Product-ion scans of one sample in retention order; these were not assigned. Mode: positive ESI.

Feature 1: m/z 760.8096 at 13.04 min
# Very strong (>70%)
226.9489
# Strong (30-70%)
362.9258, 352.8950, 336.9229, 216.9235, 200.9514, 158.9641
# Medium (10-30%)
745.8540, 693.6461, 692.8129, 608.8813, 568.8089, 548.8250, 537.9049, 498.9027, 488.8774, 473.9000, 472.8982, 437.1661, 430.9082, 422.9161, 422.8888, 421.8922, 420.8824, 412.8514, 394.3217, 391.2413, 366.9111, 363.9234, 357.0479, 354.8840, 294.9426, 284.9134, 265.9625, 218.9216, 90.9792

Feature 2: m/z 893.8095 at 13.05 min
# Very strong (>70%)
226.9514
# Strong (30-70%)
488.8719, 430.9144, 420.8803, 362.9247, 336.9243, 294.9380, 158.9642
# Medium (10-30%)
878.8250, 838.8448, 824.8170, 813.4141, 774.8383, 744.8434, 730.5144, 692.8129, 677.8711, 676.8591, 634.8701, 608.8742, 605.8891, 557.9023, 556.8564, 537.9293, 511.9355, 507.3842, 486.9115, 477.0635, 432.9736, 414.9285, 381.2950, 378.9011, 354.9114, 331.0396, 265.9560, 227.9546

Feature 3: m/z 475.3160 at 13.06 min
# Very strong (>70%)
200.9485
# Strong (30-70%)
202.9574
# Medium (10-30%)
473.4028, 473.1041, 431.3816, 321.1646, 270.0354, 269.0670, 267.1197, 267.0676, 257.1094, 253.1328, 243.9308, 233.0765, 226.9556, 184.8929, 158.9654, 150.1265, 135.0512, 135.0038, 132.9846, 132.9640, 107.9702
# Weak (<10%)
472.9180, 471.9793, 201.1469, 70.0208

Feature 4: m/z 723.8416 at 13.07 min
# Very strong (>70%)
226.9511
# Strong (30-70%)
498.9054, 430.9094, 362.9266, 158.9660
# Medium (10-30%)
715.8732, 676.8599, 608.8749, 566.8936, 566.8388, 540.8854, 498.2238, 472.8918, 469.9408, 447.9136, 431.9149, 404.9066, 401.9429, 382.2796, 381.9178, 365.1299, 338.9919, 336.9229, 325.1500, 294.9454, 265.0874, 227.9532, 226.2396, 216.9288, 202.9857, 140.9634, 135.0026, 90.9737
# Weak (<10%)
605.8839, 524.1481, 393.2917

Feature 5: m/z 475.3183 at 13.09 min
# Very strong (>70%)
200.9515
# Strong (30-70%)
473.3792, 473.3165, 460.1069, 442.9679, 430.2436, 420.9568, 419.2232, 417.2858, 387.3331, 336.1816, 310.9206, 276.9216, 273.1788, 270.0727, 266.9746, 249.0252, 228.9608, 202.0662, 158.9611, 150.1248, 147.0561, 135.0009, 107.9707, 107.9542, 106.9516, 104.9931
# Medium (10-30%)
472.6780, 434.2861, 201.9474

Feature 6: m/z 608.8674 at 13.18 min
# Very strong (>70%)
200.9517
# Strong (30-70%)
226.9524
# Medium (10-30%)
336.9293
# Weak (<10%)
515.8854, 514.8898, 514.8508, 491.2533, 486.8391, 446.8941, 442.8797, 431.9203, 383.9128, 378.9101, 362.9218, 338.9378, 337.9200, 317.8998, 313.9839, 310.9381, 308.8879, 304.9065, 294.9505, 288.9175, 270.9854, 265.9507, 244.9318, 243.9350, 242.9538, 242.9254, 238.9041, 220.9285, 201.9536, 200.9884, 174.9325, 158.9630, 108.9466

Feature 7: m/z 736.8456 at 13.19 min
# Very strong (>70%)
430.9138, 226.9519
# Strong (30-70%)
362.9276
# Medium (10-30%)
702.8673, 634.8792, 566.8864, 498.8999, 381.3046, 294.9401, 227.9559, 158.9625
# Weak (<10%)
733.3876, 707.2593, 691.8265, 677.3303, 671.8616, 660.8320, 629.8983, 628.8619, 566.9572, 492.2596, 473.8979, 466.8778, 432.9152, 417.8340, 401.2299, 398.9052, 394.8810, 382.9152, 364.9218, 327.9056, 276.9276, 242.9383, 228.9543, 159.9761, 106.9616

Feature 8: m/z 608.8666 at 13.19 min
# Very strong (>70%)
200.9528
# Medium (10-30%)
336.9276, 226.9527, 158.9647
# Weak (<10%)
573.3743, 549.7949, 514.8914, 498.9067, 446.9014, 442.8737, 430.9061, 417.3148, 379.9276, 378.9080, 366.9102, 362.9251, 310.9229, 308.9309, 308.8899, 306.8985, 294.9394, 289.9071, 286.9025, 285.2767, 268.9382, 252.8843, 243.9514, 243.9234, 242.9270, 224.9288, 205.0934, 201.9554, 187.0761, 177.0899, 174.9390, 137.0599

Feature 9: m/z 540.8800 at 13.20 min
# Very strong (>70%)
200.9528
# Medium (10-30%)
378.9119, 336.9308, 242.9212, 226.9516, 158.9646
# Weak (<10%)
538.2739, 499.2579, 486.8451, 475.3389, 471.7747, 471.2388, 379.0204, 378.9390, 376.9079, 360.8892, 337.9285, 304.9075, 295.9461, 288.9185, 287.1183, 272.9489, 268.9524, 266.9164, 265.0534, 262.8981, 224.9198, 220.9352, 202.9565, 201.9567, 177.0634, 174.9394, 156.9454, 132.9877, 129.9892, 106.9533

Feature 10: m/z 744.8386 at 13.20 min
# Very strong (>70%)
472.9026, 226.9525
# Strong (30-70%)
540.8904, 430.9135, 404.9195, 362.9216, 336.9301, 242.9277
# Medium (10-30%)
714.8290, 712.8669, 704.8502, 702.8632, 676.8898, 657.8192, 634.8911, 608.8737, 605.8940, 582.8895, 566.8833, 544.8865, 541.8813, 473.9248, 472.9641, 446.8882, 431.9341, 425.9001, 424.9140, 405.9197, 378.9139, 337.9321, 303.8867, 294.9470, 244.9263, 200.9539, 158.9613, 90.9781

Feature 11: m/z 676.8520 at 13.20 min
# Very strong (>70%)
336.9285, 200.9538
# Strong (30-70%)
226.9525
# Medium (10-30%)
446.9006, 430.9037, 404.9162, 378.9241, 362.9275, 310.9090, 268.9472, 242.9290, 197.9749, 158.9635
# Weak (<10%)
620.8279, 537.7292, 503.4332, 499.9097, 498.9023, 447.9037, 442.8537, 426.9234, 378.8964, 374.1851, 338.9243, 336.9714, 315.1250, 313.0406, 311.0894, 306.9032, 299.1042, 265.9679, 228.9671, 227.9529, 201.9569, 129.9892, 106.9505

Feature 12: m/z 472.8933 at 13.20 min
# Very strong (>70%)
200.9520
# Strong (30-70%)
471.2690, 226.9501
# Medium (10-30%)
471.3295, 403.8385, 398.2033, 396.8463, 376.8963, 370.8817, 355.2067, 270.9765, 268.1241, 263.1323, 249.9182, 242.9389, 220.9442, 201.9533, 200.0601, 199.9362, 182.0823, 178.9593, 159.9691, 158.9644, 135.0034, 134.9664
# Weak (<10%)
454.6723, 425.0421, 403.9905, 160.0597

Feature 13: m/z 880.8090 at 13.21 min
# Very strong (>70%)
226.9509
# Strong (30-70%)
566.8987, 540.8909, 537.9144, 472.9034, 430.9178, 404.9178, 362.9318, 336.9293, 200.9542, 158.9625
# Medium (10-30%)
846.8073, 817.5637, 780.9612, 718.8442, 610.8848, 608.8846, 602.8704, 583.8873, 558.4286, 514.8633, 498.8969, 473.9038, 469.9264, 446.9079, 442.8721, 431.9176, 428.8788, 390.8588, 340.9314, 338.9316, 337.9358, 294.9335, 242.9256, 227.9624, 174.9381

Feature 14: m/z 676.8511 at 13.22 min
# Very strong (>70%)
200.9506
# Strong (30-70%)
336.9258, 226.9510
# Medium (10-30%)
577.8748, 492.8821, 476.8787, 446.8992, 430.9118, 416.8539, 402.8987, 378.9193, 376.9258, 362.9588, 362.9265, 356.0948, 338.9361, 337.9272, 268.9416, 242.9290, 201.9565, 158.9666, 106.9534
# Weak (<10%)
595.7502, 584.9142, 580.8015, 574.8504, 514.8800, 498.9004, 440.9042, 415.1937, 408.9200, 404.9168, 372.8913, 371.1601, 288.9282, 270.9427

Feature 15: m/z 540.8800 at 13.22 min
# Very strong (>70%)
200.9521
# Medium (10-30%)
504.7316, 481.7848, 451.2567, 425.8574, 378.9052, 360.8992, 354.8791, 294.1435, 288.9249, 272.9413, 263.9325, 247.9767, 245.0801, 242.9418, 242.9164, 226.9549, 202.9550, 174.9473, 158.9640, 140.0720, 106.9534
# Weak (<10%)
384.8529, 382.8215, 376.2267, 372.8992, 350.8902, 336.9365, 334.9088, 311.9137, 310.9057, 304.9098, 280.8959, 266.8731, 238.9440, 133.9828

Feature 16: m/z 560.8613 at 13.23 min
# Very strong (>70%)
288.9224
# Strong (30-70%)
226.9494, 220.9342
# Medium (10-30%)
304.9098, 295.9347, 216.9443, 216.9215, 158.9653
# Weak (<10%)
523.1246, 451.1130, 434.1688, 418.8880, 414.8572, 362.9323, 356.9140, 354.8842, 332.9410, 330.9142, 312.8986, 310.9303, 296.1470, 288.8261, 278.8916, 271.9001, 262.9247, 253.9098, 242.9196, 230.9369, 227.9646, 221.9472, 218.9143, 210.9219, 200.9494, 191.9877, 178.9586, 174.9394

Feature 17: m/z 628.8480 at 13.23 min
# Very strong (>70%)
288.9225
# Medium (10-30%)
424.8923, 356.9091, 262.9233, 242.9235, 226.9515, 220.9317, 200.9549, 158.9632
# Weak (<10%)
627.3284, 626.6457, 604.8193, 558.8149, 530.8638, 486.8582, 448.8207, 448.0494, 422.8770, 404.8895, 395.9057, 365.0547, 353.8788, 349.8844, 336.9187, 330.9214, 304.9063, 300.9196, 294.9370, 291.9325, 290.9337, 289.9313, 262.9506, 255.1226, 227.9583, 122.8691, 106.9492

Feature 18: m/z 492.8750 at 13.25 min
# Very strong (>70%)
288.9198, 220.9328
# Medium (10-30%)
470.8515, 444.8568, 439.8466, 418.8829, 356.9056, 351.1653, 350.8856, 348.8680, 300.9120, 289.9222, 282.9168, 244.9299, 240.8823, 239.1218, 226.9520, 221.9763, 221.9407, 220.9723, 178.9528, 158.9602
# Weak (<10%)
491.3081, 451.1584, 417.0968, 400.8820, 362.8972, 340.8998, 336.9138, 278.9142, 267.1164, 262.9209, 238.9341, 229.7554, 200.9493, 91.0458

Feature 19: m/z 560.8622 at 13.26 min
# Very strong (>70%)
288.9215, 220.9344
# Medium (10-30%)
508.8251, 490.8506, 418.8341, 394.8680, 392.8931, 356.9019, 352.9002, 350.8781, 342.9054, 330.9114, 304.9855, 304.9056, 300.9051, 295.8929, 290.9214, 288.8389, 266.9180, 262.9207, 246.0868, 238.9404, 230.9364, 226.9480, 200.9485, 185.1717, 158.9632, 120.0854, 90.9946
# Weak (<10%)
482.0719, 424.8656, 409.8371, 404.8445, 379.8553, 344.8872, 294.8940

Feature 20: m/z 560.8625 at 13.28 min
# Very strong (>70%)
288.9194, 220.9328
# Strong (30-70%)
226.9476
# Medium (10-30%)
558.2654, 498.5037, 493.2389, 491.8256, 476.8689, 455.8627, 418.8790, 407.9417, 404.8686, 401.2248, 395.9840, 395.8098, 393.8879, 385.8678, 350.8906, 334.8676, 331.8735, 324.9061, 311.8638, 308.9116, 307.8457, 304.8987, 292.8779, 282.9001, 252.8828, 242.9269, 238.9588, 222.9529, 220.9901, 209.0757, 194.9408, 178.9582, 158.9578

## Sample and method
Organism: Acropora yongei
MS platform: maXis
Preparation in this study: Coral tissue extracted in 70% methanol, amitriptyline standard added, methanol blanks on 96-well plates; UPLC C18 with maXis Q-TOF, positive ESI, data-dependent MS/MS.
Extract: 70% methanol
Material: coral tissue extract
Method: C18 UPLC, positive ESI, maXis Q-TOF
Data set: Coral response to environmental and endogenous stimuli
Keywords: coral, bleaching, growth, ontogeny
Repository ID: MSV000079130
